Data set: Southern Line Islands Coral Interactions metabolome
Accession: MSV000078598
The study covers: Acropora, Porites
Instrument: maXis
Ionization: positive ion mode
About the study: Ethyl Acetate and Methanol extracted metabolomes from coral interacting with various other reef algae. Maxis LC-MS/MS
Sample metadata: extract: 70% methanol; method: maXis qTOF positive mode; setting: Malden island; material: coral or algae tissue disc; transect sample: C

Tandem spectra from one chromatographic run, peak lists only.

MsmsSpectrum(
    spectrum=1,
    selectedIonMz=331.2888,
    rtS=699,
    peaks=[
    (119.117, 73),
    (123.115, 69),
    (129.118, 58),
    (150.133, 77),
    (170.027, 92),
    (189.940, 79),
    (192.923, 75),
    (205.157, 75),
    (215.193, 100),
    (235.244, 63),
    (252.840, 69),
    (261.182, 85),
    (273.200, 87),
    (329.281, 60)
]
)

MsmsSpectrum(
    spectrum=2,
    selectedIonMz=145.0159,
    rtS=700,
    peaks=[
    (103.983, 100),
    (104.069, 5),
    (104.985, 15),
    (105.982, 41),
    (118.101, 12),
    (121.893, 6),
    (121.997, 46),
    (123.005, 13),
    (123.997, 35),
    (131.995, 65),
    (132.101, 5),
    (133.885, 4),
    (133.993, 31)
]
)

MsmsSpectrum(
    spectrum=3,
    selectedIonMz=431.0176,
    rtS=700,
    peaks=[
    (137.175, 14),
    (159.007, 100),
    (161.059, 13),
    (175.042, 13),
    (227.013, 46),
    (228.022, 14),
    (240.000, 13),
    (277.259, 13),
    (320.339, 13),
    (356.865, 13),
    (371.332, 28),
    (413.386, 16),
    (415.389, 20),
    (429.377, 17)
]
)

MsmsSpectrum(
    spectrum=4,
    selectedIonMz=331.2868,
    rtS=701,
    peaks=[
    (107.116, 96),
    (110.133, 100),
    (122.139, 76),
    (125.067, 90),
    (159.085, 63),
    (175.152, 88),
    (189.938, 78),
    (239.100, 90),
    (247.887, 90),
    (260.308, 94),
    (275.244, 90),
    (285.250, 96),
    (316.323, 73),
    (329.214, 73)
]
)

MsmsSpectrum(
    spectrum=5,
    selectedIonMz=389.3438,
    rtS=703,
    peaks=[
    (177.129, 10),
    (189.089, 8),
    (202.056, 9),
    (203.117, 9),
    (225.125, 9),
    (233.176, 9),
    (289.291, 9),
    (331.231, 8),
    (331.340, 8),
    (333.290, 8),
    (334.252, 14),
    (335.199, 10),
    (363.258, 11),
    (389.348, 100)
]
)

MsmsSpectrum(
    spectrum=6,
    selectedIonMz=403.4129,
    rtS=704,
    peaks=[
    (193.239, 57),
    (219.796, 63),
    (223.148, 64),
    (249.211, 54),
    (272.221, 67),
    (291.252, 52),
    (293.208, 63),
    (301.203, 55),
    (317.275, 56),
    (317.335, 62),
    (335.235, 62),
    (343.275, 52),
    (387.305, 58),
    (401.367, 100)
]
)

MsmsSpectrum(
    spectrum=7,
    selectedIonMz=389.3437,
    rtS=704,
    peaks=[
    (103.982, 50),
    (133.018, 50),
    (149.066, 72),
    (177.134, 50),
    (237.169, 94),
    (307.294, 51),
    (319.269, 58),
    (325.294, 50),
    (330.256, 50),
    (333.293, 84),
    (342.327, 65),
    (373.319, 85),
    (387.325, 100),
    (387.354, 73)
]
)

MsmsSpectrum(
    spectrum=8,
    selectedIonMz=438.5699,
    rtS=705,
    peaks=[
    (125.136, 64),
    (196.122, 63),
    (214.266, 80),
    (219.195, 67),
    (249.246, 73),
    (286.318, 63),
    (328.240, 64),
    (351.267, 60),
    (362.309, 69),
    (390.307, 58),
    (404.428, 58),
    (418.384, 79),
    (419.347, 57),
    (436.387, 100)
]
)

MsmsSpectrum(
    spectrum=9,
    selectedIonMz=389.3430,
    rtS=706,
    peaks=[
    (173.096, 67),
    (181.128, 53),
    (189.028, 53),
    (235.159, 53),
    (246.147, 56),
    (252.205, 73),
    (255.230, 52),
    (277.249, 59),
    (284.229, 54),
    (303.297, 53),
    (321.245, 56),
    (331.285, 56),
    (387.328, 100),
    (387.359, 89)
]
)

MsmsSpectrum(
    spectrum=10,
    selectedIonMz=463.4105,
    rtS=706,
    peaks=[
    (114.847, 54),
    (237.135, 44),
    (249.211, 44),
    (263.222, 54),
    (401.345, 54),
    (403.407, 50),
    (405.367, 52),
    (407.313, 43),
    (460.447, 54),
    (460.893, 50),
    (461.345, 68),
    (461.401, 100),
    (461.460, 52),
    (461.473, 56)
]
)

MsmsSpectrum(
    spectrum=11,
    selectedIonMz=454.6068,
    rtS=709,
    peaks=[
    (107.114, 78),
    (109.128, 64),
    (135.147, 100),
    (137.140, 68),
    (217.155, 77),
    (257.132, 76),
    (258.187, 72),
    (315.205, 70),
    (339.297, 69),
    (345.307, 78),
    (351.283, 69),
    (351.919, 85),
    (390.430, 66),
    (452.352, 78)
]
)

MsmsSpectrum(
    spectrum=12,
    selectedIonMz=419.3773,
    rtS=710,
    peaks=[
    (123.067, 14),
    (165.167, 13),
    (179.155, 15),
    (235.145, 13),
    (249.203, 13),
    (263.268, 14),
    (291.300, 16),
    (293.242, 14),
    (361.313, 18),
    (361.358, 19),
    (417.351, 30),
    (417.396, 37),
    (417.472, 15),
    (419.374, 100)
]
)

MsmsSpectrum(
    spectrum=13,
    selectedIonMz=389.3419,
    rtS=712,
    peaks=[
    (123.074, 8),
    (157.137, 9),
    (165.167, 8),
    (180.040, 10),
    (189.027, 9),
    (255.221, 8),
    (259.179, 8),
    (283.233, 9),
    (319.274, 8),
    (323.228, 9),
    (331.373, 8),
    (333.285, 8),
    (387.328, 17),
    (389.343, 100)
]
)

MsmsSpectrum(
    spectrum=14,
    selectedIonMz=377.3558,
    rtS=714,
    peaks=[
    (93.094, 55),
    (119.114, 64),
    (125.054, 61),
    (167.071, 49),
    (191.114, 61),
    (219.093, 52),
    (221.161, 51),
    (236.148, 54),
    (259.209, 53),
    (263.308, 52),
    (317.289, 51),
    (321.214, 51),
    (375.343, 100),
    (375.412, 53)
]
)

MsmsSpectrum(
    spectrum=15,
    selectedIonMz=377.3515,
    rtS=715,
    peaks=[
    (119.002, 53),
    (119.112, 52),
    (123.110, 54),
    (158.995, 57),
    (235.227, 50),
    (237.194, 54),
    (263.191, 63),
    (305.273, 53),
    (319.258, 52),
    (333.250, 53),
    (361.281, 51),
    (375.291, 81),
    (375.332, 100),
    (377.346, 100)
]
)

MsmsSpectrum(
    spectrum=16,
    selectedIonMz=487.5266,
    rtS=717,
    peaks=[
    (122.124, 36),
    (123.149, 38),
    (136.149, 42),
    (147.040, 37),
    (235.148, 35),
    (261.182, 40),
    (287.288, 34),
    (317.333, 44),
    (362.334, 37),
    (422.287, 38),
    (431.398, 36),
    (445.420, 38),
    (452.411, 36),
    (485.511, 100)
]
)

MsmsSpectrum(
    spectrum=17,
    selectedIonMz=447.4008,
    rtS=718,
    peaks=[
    (106.974, 9),
    (123.073, 18),
    (177.090, 10),
    (193.131, 16),
    (287.267, 11),
    (289.214, 9),
    (291.302, 14),
    (403.419, 11),
    (444.420, 10),
    (445.329, 19),
    (445.394, 29),
    (445.462, 30),
    (445.520, 10),
    (447.396, 100)
]
)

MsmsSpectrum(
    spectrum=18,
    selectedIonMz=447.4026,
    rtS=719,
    peaks=[
    (106.974, 25),
    (107.990, 26),
    (158.999, 33),
    (159.076, 25),
    (179.025, 35),
    (237.161, 26),
    (251.187, 30),
    (279.216, 31),
    (319.294, 28),
    (357.369, 26),
    (387.382, 32),
    (445.355, 88),
    (445.395, 100),
    (445.456, 50)
]
)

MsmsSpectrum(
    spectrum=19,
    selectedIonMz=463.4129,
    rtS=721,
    peaks=[
    (147.080, 11),
    (193.161, 11),
    (251.177, 13),
    (261.161, 15),
    (263.286, 11),
    (265.159, 11),
    (291.223, 12),
    (295.186, 11),
    (303.923, 10),
    (389.401, 11),
    (391.292, 12),
    (453.237, 12),
    (461.369, 29),
    (463.411, 100)
]
)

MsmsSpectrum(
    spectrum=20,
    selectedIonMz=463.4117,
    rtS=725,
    peaks=[
    (135.067, 21),
    (165.161, 23),
    (221.161, 24),
    (231.127, 29),
    (242.115, 21),
    (251.132, 22),
    (337.229, 28),
    (347.291, 21),
    (405.392, 23),
    (444.449, 29),
    (461.373, 100),
    (461.420, 64),
    (461.451, 50),
    (461.508, 21)
]
)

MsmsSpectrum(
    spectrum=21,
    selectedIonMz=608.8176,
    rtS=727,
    peaks=[
    (214.995, 49),
    (271.034, 72),
    (283.271, 46),
    (284.353, 100),
    (301.042, 50),
    (431.505, 46),
    (435.429, 52),
    (473.465, 46),
    (520.687, 84),
    (541.446, 46),
    (541.597, 64),
    (605.548, 85),
    (606.523, 54),
    (606.821, 60)
]
)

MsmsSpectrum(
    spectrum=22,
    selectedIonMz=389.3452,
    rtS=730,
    peaks=[
    (163.145, 9),
    (189.032, 9),
    (241.166, 9),
    (263.189, 10),
    (277.257, 9),
    (291.216, 9),
    (329.327, 9),
    (331.264, 8),
    (334.262, 9),
    (352.862, 10),
    (357.307, 9),
    (371.303, 12),
    (387.333, 16),
    (389.345, 100)
]
)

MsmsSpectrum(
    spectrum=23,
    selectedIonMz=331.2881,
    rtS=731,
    peaks=[
    (109.121, 12),
    (179.196, 14),
    (185.146, 10),
    (233.266, 10),
    (255.216, 11),
    (261.197, 12),
    (271.199, 9),
    (272.295, 12),
    (284.234, 10),
    (291.322, 10),
    (315.277, 10),
    (329.208, 9),
    (329.265, 10),
    (331.291, 100)
]
)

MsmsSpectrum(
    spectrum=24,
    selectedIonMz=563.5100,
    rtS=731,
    peaks=[
    (159.004, 31),
    (227.007, 100),
    (261.181, 9),
    (284.352, 17),
    (323.265, 9),
    (335.305, 12),
    (411.343, 9),
    (501.506, 13),
    (510.684, 14),
    (543.562, 9),
    (561.476, 24),
    (561.551, 18),
    (561.629, 9),
    (563.508, 40)
]
)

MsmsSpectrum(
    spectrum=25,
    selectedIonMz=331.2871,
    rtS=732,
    peaks=[
    (121.995, 56),
    (125.123, 67),
    (159.113, 59),
    (187.938, 56),
    (191.103, 84),
    (193.125, 62),
    (222.031, 87),
    (257.159, 56),
    (260.299, 52),
    (261.251, 61),
    (315.325, 55),
    (316.266, 100),
    (329.242, 72),
    (329.272, 67)
]
)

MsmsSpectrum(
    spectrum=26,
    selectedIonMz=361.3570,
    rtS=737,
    peaks=[
    (109.127, 27),
    (135.109, 25),
    (139.113, 27),
    (153.122, 30),
    (158.997, 100),
    (165.085, 25),
    (195.110, 26),
    (235.159, 25),
    (239.174, 27),
    (279.243, 28),
    (302.249, 23),
    (318.174, 26),
    (359.297, 41),
    (359.381, 23)
]
)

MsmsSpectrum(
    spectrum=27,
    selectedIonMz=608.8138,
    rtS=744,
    peaks=[
    (123.067, 61),
    (159.150, 70),
    (201.002, 77),
    (227.001, 56),
    (276.839, 52),
    (506.678, 58),
    (515.570, 53),
    (520.705, 100),
    (521.717, 65),
    (538.718, 55),
    (605.809, 68),
    (606.495, 65),
    (606.552, 75),
    (608.821, 57)
]
)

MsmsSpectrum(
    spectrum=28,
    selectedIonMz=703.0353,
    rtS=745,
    peaks=[
    (159.000, 12),
    (191.109, 10),
    (226.999, 100),
    (228.007, 9),
    (251.184, 8),
    (271.052, 9),
    (294.998, 13),
    (363.006, 48),
    (421.328, 8),
    (422.974, 8),
    (431.006, 10),
    (699.657, 8),
    (700.773, 10),
    (700.801, 9)
]
)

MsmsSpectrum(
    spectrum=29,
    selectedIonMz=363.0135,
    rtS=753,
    peaks=[
    (123.069, 26),
    (158.999, 82),
    (171.000, 26),
    (227.003, 29),
    (233.154, 18),
    (251.134, 18),
    (301.214, 26),
    (303.191, 29),
    (303.229, 21),
    (303.312, 18),
    (305.243, 20),
    (330.147, 18),
    (361.307, 87),
    (361.354, 100)
]
)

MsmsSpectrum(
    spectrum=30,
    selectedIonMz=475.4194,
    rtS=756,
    peaks=[
    (137.093, 32),
    (150.124, 39),
    (263.182, 42),
    (310.255, 30),
    (406.364, 31),
    (417.476, 32),
    (418.408, 37),
    (425.719, 35),
    (473.390, 43),
    (473.425, 52),
    (473.436, 66),
    (473.468, 68),
    (473.475, 51),
    (473.506, 100)
]
)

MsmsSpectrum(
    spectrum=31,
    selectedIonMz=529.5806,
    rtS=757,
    peaks=[
    (227.004, 25),
    (263.183, 18),
    (291.261, 18),
    (391.270, 18),
    (403.875, 19),
    (441.448, 20),
    (443.487, 19),
    (459.464, 18),
    (526.693, 21),
    (527.461, 23),
    (527.521, 31),
    (527.567, 27),
    (527.669, 23),
    (529.580, 100)
]
)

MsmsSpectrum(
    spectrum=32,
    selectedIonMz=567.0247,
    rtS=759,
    peaks=[
    (159.002, 36),
    (180.160, 8),
    (227.007, 100),
    (533.491, 8),
    (536.972, 9),
    (563.532, 11),
    (564.445, 8),
    (564.523, 22),
    (564.715, 8),
    (564.759, 15),
    (564.793, 10),
    (565.450, 8),
    (565.503, 15),
    (565.520, 8)
]
)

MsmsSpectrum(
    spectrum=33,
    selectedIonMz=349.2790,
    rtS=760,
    peaks=[
    (137.114, 63),
    (221.198, 74),
    (221.838, 59),
    (223.195, 70),
    (236.042, 56),
    (279.178, 64),
    (286.240, 67),
    (292.269, 63),
    (293.219, 69),
    (319.702, 59),
    (332.272, 60),
    (347.273, 100),
    (347.290, 57),
    (347.343, 90)
]
)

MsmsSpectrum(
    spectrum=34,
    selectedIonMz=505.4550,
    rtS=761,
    peaks=[
    (97.128, 14),
    (125.051, 12),
    (249.176, 12),
    (375.429, 11),
    (391.300, 12),
    (444.379, 13),
    (445.435, 15),
    (457.384, 13),
    (485.520, 12),
    (503.331, 12),
    (503.408, 28),
    (503.439, 59),
    (503.523, 39),
    (505.455, 100)
]
)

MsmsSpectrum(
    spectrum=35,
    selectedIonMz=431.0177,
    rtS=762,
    peaks=[
    (159.002, 100),
    (163.189, 9),
    (196.075, 9),
    (227.009, 35),
    (261.206, 10),
    (279.241, 10),
    (287.237, 10),
    (311.366, 12),
    (347.333, 9),
    (371.308, 10),
    (373.325, 18),
    (387.383, 9),
    (429.357, 16),
    (429.397, 17)
]
)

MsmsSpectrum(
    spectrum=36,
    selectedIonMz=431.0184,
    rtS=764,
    peaks=[
    (90.997, 29),
    (107.073, 42),
    (134.981, 32),
    (159.008, 100),
    (209.133, 40),
    (227.008, 66),
    (227.150, 35),
    (329.256, 37),
    (346.295, 31),
    (360.320, 43),
    (361.278, 31),
    (361.310, 31),
    (387.378, 33),
    (415.400, 31)
]
)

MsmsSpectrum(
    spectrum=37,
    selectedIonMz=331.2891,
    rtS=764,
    peaks=[
    (91.075, 68),
    (119.117, 76),
    (121.135, 60),
    (124.111, 100),
    (125.126, 65),
    (188.163, 74),
    (189.137, 81),
    (203.200, 77),
    (215.189, 66),
    (217.165, 63),
    (275.180, 69),
    (289.175, 73),
    (302.250, 76),
    (327.737, 65)
]
)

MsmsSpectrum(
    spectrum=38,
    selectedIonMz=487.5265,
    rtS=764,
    peaks=[
    (123.069, 67),
    (226.200, 55),
    (227.017, 65),
    (315.847, 62),
    (319.309, 69),
    (371.334, 52),
    (400.408, 52),
    (403.423, 54),
    (419.424, 83),
    (427.364, 62),
    (427.433, 65),
    (484.923, 66),
    (485.473, 100),
    (485.534, 78)
]
)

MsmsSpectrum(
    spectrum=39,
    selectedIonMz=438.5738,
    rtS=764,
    peaks=[
    (123.072, 51),
    (164.965, 45),
    (167.150, 43),
    (186.233, 100),
    (187.235, 78),
    (200.254, 44),
    (225.173, 46),
    (235.194, 45),
    (303.286, 45),
    (318.257, 45),
    (335.282, 45),
    (369.396, 53),
    (371.280, 48),
    (436.354, 53)
]
)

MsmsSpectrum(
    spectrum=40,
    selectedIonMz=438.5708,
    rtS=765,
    peaks=[
    (123.077, 76),
    (151.186, 61),
    (165.128, 59),
    (186.226, 100),
    (193.846, 67),
    (209.125, 58),
    (248.273, 55),
    (249.234, 70),
    (263.242, 55),
    (279.261, 59),
    (301.258, 71),
    (305.290, 63),
    (436.310, 59),
    (436.413, 76)
]
)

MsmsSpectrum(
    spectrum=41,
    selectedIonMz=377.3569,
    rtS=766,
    peaks=[
    (113.089, 29),
    (184.057, 26),
    (195.109, 28),
    (233.167, 39),
    (261.221, 26),
    (293.260, 28),
    (309.244, 25),
    (317.246, 25),
    (317.290, 27),
    (331.395, 24),
    (333.217, 26),
    (375.265, 42),
    (375.333, 100),
    (375.430, 28)
]
)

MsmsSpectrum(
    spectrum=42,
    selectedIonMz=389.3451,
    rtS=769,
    peaks=[
    (163.098, 37),
    (163.818, 48),
    (215.169, 41),
    (253.194, 39),
    (275.222, 46),
    (289.231, 36),
    (298.866, 46),
    (331.254, 46),
    (333.277, 37),
    (333.310, 39),
    (333.346, 37),
    (342.284, 41),
    (387.287, 76),
    (387.320, 100)
]
)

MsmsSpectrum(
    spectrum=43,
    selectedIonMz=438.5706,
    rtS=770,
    peaks=[
    (125.158, 47),
    (186.222, 100),
    (227.109, 46),
    (228.999, 45),
    (233.161, 57),
    (263.230, 47),
    (309.198, 47),
    (322.276, 44),
    (325.188, 50),
    (341.297, 44),
    (347.284, 46),
    (369.234, 47),
    (371.239, 60),
    (436.353, 81)
]
)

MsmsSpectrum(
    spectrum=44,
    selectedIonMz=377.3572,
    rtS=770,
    peaks=[
    (107.990, 23),
    (144.143, 23),
    (161.175, 23),
    (193.119, 58),
    (201.140, 29),
    (293.243, 25),
    (303.253, 24),
    (308.285, 26),
    (309.239, 34),
    (333.223, 26),
    (338.842, 24),
    (361.337, 26),
    (375.278, 59),
    (375.315, 100)
]
)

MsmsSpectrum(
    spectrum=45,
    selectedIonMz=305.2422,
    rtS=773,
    peaks=[
    (107.111, 82),
    (131.114, 65),
    (139.111, 100),
    (146.135, 90),
    (185.166, 69),
    (201.141, 69),
    (209.803, 80),
    (213.161, 90),
    (220.890, 78),
    (247.189, 80),
    (249.174, 57),
    (249.250, 53),
    (276.228, 80)
]
)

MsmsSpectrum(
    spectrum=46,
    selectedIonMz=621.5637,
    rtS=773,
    peaks=[
    (154.093, 30),
    (216.980, 47),
    (227.009, 100),
    (265.213, 48),
    (335.276, 32),
    (399.395, 30),
    (425.366, 34),
    (433.479, 32),
    (435.213, 33),
    (520.712, 57),
    (589.519, 31),
    (606.806, 41),
    (619.299, 34),
    (619.564, 93)
]
)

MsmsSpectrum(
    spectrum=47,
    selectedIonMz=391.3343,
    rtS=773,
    peaks=[
    (103.987, 9),
    (166.121, 9),
    (183.140, 9),
    (216.973, 10),
    (243.914, 9),
    (259.279, 9),
    (263.262, 9),
    (303.270, 9),
    (305.222, 10),
    (322.263, 11),
    (328.319, 10),
    (355.833, 12),
    (389.245, 9),
    (389.355, 100)
]
)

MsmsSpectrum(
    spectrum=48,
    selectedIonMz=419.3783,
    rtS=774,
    peaks=[
    (123.067, 35),
    (181.098, 35),
    (207.146, 37),
    (217.143, 32),
    (317.241, 32),
    (329.257, 35),
    (357.291, 33),
    (357.347, 33),
    (359.335, 33),
    (374.403, 35),
    (401.371, 33),
    (401.397, 42),
    (417.340, 63),
    (417.391, 100)
]
)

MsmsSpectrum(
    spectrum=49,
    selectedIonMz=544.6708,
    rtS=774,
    peaks=[
    (149.132, 67),
    (201.002, 66),
    (222.216, 70),
    (253.223, 78),
    (277.244, 100),
    (299.205, 66),
    (309.283, 66),
    (316.731, 66),
    (485.394, 97),
    (528.519, 68),
    (541.396, 68),
    (541.554, 99),
    (542.687, 88),
    (544.663, 84)
]
)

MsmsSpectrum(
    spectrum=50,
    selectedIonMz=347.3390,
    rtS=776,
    peaks=[
    (117.094, 69),
    (123.103, 70),
    (176.109, 72),
    (193.129, 84),
    (226.162, 72),
    (237.183, 74),
    (252.179, 69),
    (257.948, 72),
    (286.244, 66),
    (329.210, 66),
    (331.261, 64),
    (345.236, 64),
    (345.269, 100),
    (345.301, 69)
]
)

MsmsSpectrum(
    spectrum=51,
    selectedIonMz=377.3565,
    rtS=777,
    peaks=[
    (107.989, 64),
    (167.109, 72),
    (173.056, 67),
    (179.136, 66),
    (193.125, 90),
    (234.161, 67),
    (237.134, 79),
    (249.159, 66),
    (259.223, 66),
    (263.221, 85),
    (317.292, 69),
    (320.208, 66),
    (359.260, 70),
    (375.320, 100)
]
)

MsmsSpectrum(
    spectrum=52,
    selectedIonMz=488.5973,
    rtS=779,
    peaks=[
    (124.116, 58),
    (139.183, 59),
    (159.000, 75),
    (162.139, 52),
    (175.995, 46),
    (189.128, 48),
    (220.130, 57),
    (227.009, 100),
    (233.125, 57),
    (287.267, 49),
    (333.309, 51),
    (354.225, 54),
    (361.243, 52),
    (486.483, 63)
]
)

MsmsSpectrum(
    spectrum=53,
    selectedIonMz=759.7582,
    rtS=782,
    peaks=[
    (159.003, 16),
    (219.172, 13),
    (227.005, 41),
    (293.239, 17),
    (352.991, 15),
    (363.014, 21),
    (395.290, 13),
    (470.401, 13),
    (522.721, 26),
    (756.896, 12),
    (757.657, 25),
    (757.701, 15),
    (757.860, 12),
    (759.767, 100)
]
)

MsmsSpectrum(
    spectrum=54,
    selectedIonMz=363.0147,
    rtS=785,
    peaks=[
    (158.998, 100),
    (193.128, 15),
    (207.147, 20),
    (223.137, 14),
    (227.002, 44),
    (305.286, 18),
    (307.290, 14),
    (332.363, 14),
    (345.283, 17),
    (349.291, 13),
    (353.051, 13),
    (361.266, 28),
    (361.307, 32),
    (361.351, 99)
]
)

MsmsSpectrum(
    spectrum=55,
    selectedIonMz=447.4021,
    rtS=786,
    peaks=[
    (107.986, 23),
    (136.084, 24),
    (149.122, 32),
    (221.229, 21),
    (227.229, 22),
    (249.175, 26),
    (335.245, 38),
    (351.295, 21),
    (387.369, 34),
    (445.332, 46),
    (445.373, 57),
    (445.405, 29),
    (445.418, 55),
    (445.456, 100)
]
)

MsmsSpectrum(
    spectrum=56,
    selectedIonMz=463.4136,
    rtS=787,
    peaks=[
    (120.102, 67),
    (125.133, 70),
    (145.132, 71),
    (237.168, 69),
    (242.304, 69),
    (251.216, 74),
    (292.348, 86),
    (317.248, 76),
    (347.241, 77),
    (375.370, 76),
    (403.373, 83),
    (460.357, 80),
    (460.501, 70),
    (461.437, 100)
]
)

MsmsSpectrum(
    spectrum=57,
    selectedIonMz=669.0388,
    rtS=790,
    peaks=[
    (117.103, 11),
    (158.998, 41),
    (217.002, 10),
    (226.997, 100),
    (242.974, 11),
    (258.180, 12),
    (294.998, 13),
    (363.004, 84),
    (431.006, 60),
    (499.009, 22),
    (502.990, 15),
    (505.969, 11),
    (567.009, 24),
    (635.008, 14)
]
)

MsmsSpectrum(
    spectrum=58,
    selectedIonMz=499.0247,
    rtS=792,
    peaks=[
    (90.997, 13),
    (121.126, 6),
    (138.176, 6),
    (158.892, 6),
    (158.999, 100),
    (160.002, 8),
    (206.942, 8),
    (223.130, 6),
    (227.003, 94),
    (298.988, 10),
    (301.280, 8),
    (369.266, 7),
    (496.456, 7),
    (497.436, 8)
]
)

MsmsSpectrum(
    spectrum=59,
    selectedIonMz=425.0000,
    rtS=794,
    peaks=[
    (123.072, 45),
    (133.119, 33),
    (139.052, 31),
    (159.000, 37),
    (220.989, 85),
    (227.162, 32),
    (269.173, 30),
    (286.280, 36),
    (288.991, 100),
    (289.987, 33),
    (335.287, 28),
    (359.347, 30),
    (363.218, 26),
    (392.308, 26)
]
)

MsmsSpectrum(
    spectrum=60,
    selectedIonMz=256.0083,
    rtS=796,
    peaks=[
    (109.116, 28),
    (130.999, 27),
    (137.124, 25),
    (158.965, 100),
    (171.989, 28),
    (174.975, 26),
    (176.131, 32),
    (186.975, 29),
    (189.030, 27),
    (189.060, 31),
    (198.986, 49),
    (203.972, 28),
    (204.978, 67),
    (217.003, 42)
]
)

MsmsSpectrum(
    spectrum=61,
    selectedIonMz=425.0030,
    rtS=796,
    peaks=[
    (123.118, 24),
    (140.962, 25),
    (158.972, 28),
    (186.967, 49),
    (214.971, 100),
    (217.056, 31),
    (220.988, 59),
    (228.929, 25),
    (232.979, 41),
    (250.999, 70),
    (253.016, 32),
    (330.776, 29),
    (346.915, 29),
    (423.296, 28)
]
)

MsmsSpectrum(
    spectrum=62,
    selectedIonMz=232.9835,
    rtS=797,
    peaks=[
    (98.994, 30),
    (110.035, 24),
    (112.947, 26),
    (123.085, 26),
    (127.942, 28),
    (130.963, 26),
    (139.924, 26),
    (140.952, 78),
    (141.958, 25),
    (158.966, 100),
    (160.950, 28),
    (168.977, 28),
    (176.986, 35),
    (184.139, 24)
]
)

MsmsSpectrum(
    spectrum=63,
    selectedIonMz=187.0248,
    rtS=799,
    peaks=[
    (98.984, 20),
    (100.974, 22),
    (116.083, 18),
    (116.998, 100),
    (118.996, 75),
    (126.997, 43),
    (128.990, 50),
    (130.988, 17),
    (139.012, 28),
    (139.040, 25),
    (148.994, 23),
    (158.993, 20),
    (169.122, 25),
    (176.977, 21)
]
)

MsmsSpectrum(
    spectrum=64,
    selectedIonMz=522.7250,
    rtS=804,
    peaks=[
    (106.975, 26),
    (191.091, 26),
    (226.997, 32),
    (254.126, 24),
    (304.863, 36),
    (348.997, 37),
    (356.985, 31),
    (360.869, 41),
    (397.034, 24),
    (421.776, 48),
    (429.917, 38),
    (437.956, 28),
    (483.919, 28),
    (522.722, 100)
]
)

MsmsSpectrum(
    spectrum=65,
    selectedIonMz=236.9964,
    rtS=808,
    peaks=[
    (98.998, 49),
    (115.039, 66),
    (121.092, 53),
    (133.140, 53),
    (136.954, 57),
    (143.980, 56),
    (151.101, 68),
    (170.051, 100),
    (172.005, 68),
    (180.990, 55),
    (187.073, 49),
    (189.069, 54),
    (215.087, 65),
    (235.020, 57)
]
)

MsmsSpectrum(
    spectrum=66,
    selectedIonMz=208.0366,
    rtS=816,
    peaks=[
    (87.934, 46),
    (99.099, 54),
    (104.983, 35),
    (117.001, 37),
    (120.979, 56),
    (124.990, 42),
    (126.998, 42),
    (127.031, 43),
    (138.999, 100),
    (144.115, 43),
    (174.978, 37),
    (179.003, 32),
    (191.099, 33),
    (194.974, 41)
]
)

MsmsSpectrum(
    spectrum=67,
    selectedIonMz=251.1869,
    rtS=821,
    peaks=[
    (140.183, 46),
    (141.177, 45),
    (142.049, 42),
    (150.024, 51),
    (164.965, 45),
    (167.004, 52),
    (178.173, 52),
    (208.999, 53),
    (209.985, 49),
    (227.002, 43),
    (228.042, 48),
    (231.115, 49),
    (235.038, 51),
    (249.169, 100)
]
)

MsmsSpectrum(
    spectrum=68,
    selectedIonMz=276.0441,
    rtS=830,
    peaks=[
    (96.953, 38),
    (103.039, 35),
    (139.000, 38),
    (149.097, 46),
    (155.960, 46),
    (157.013, 40),
    (188.976, 36),
    (198.976, 100),
    (199.002, 90),
    (199.978, 39),
    (210.895, 46),
    (210.961, 36),
    (235.005, 56),
    (242.980, 41)
]
)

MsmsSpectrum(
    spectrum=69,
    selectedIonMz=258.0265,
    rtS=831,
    peaks=[
    (101.979, 40),
    (134.984, 37),
    (136.952, 70),
    (140.950, 34),
    (143.974, 36),
    (154.964, 43),
    (167.921, 37),
    (172.981, 47),
    (178.955, 50),
    (185.953, 41),
    (192.994, 34),
    (198.975, 100),
    (218.972, 40),
    (237.995, 33)
]
)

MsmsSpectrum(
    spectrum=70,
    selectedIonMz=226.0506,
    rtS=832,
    peaks=[
    (50.927, 36),
    (96.962, 39),
    (97.988, 39),
    (98.966, 43),
    (98.988, 71),
    (101.974, 37),
    (120.982, 91),
    (126.998, 44),
    (135.996, 46),
    (138.996, 100),
    (157.005, 37),
    (160.986, 36),
    (166.993, 61),
    (168.988, 38)
]
)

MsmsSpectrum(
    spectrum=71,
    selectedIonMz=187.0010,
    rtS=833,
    peaks=[
    (98.983, 53),
    (102.980, 41),
    (103.976, 43),
    (106.928, 41),
    (115.985, 45),
    (118.979, 46),
    (119.002, 46),
    (119.995, 44),
    (125.002, 40),
    (126.998, 76),
    (132.992, 42),
    (138.995, 100),
    (143.013, 60),
    (163.944, 55)
]
)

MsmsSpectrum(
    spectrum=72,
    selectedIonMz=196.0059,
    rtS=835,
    peaks=[
    (96.960, 21),
    (112.034, 21),
    (118.962, 24),
    (120.981, 19),
    (126.064, 22),
    (137.003, 26),
    (138.983, 38),
    (142.098, 20),
    (156.943, 20),
    (156.999, 100),
    (162.031, 24),
    (164.983, 34),
    (175.015, 22),
    (176.980, 28)
]
)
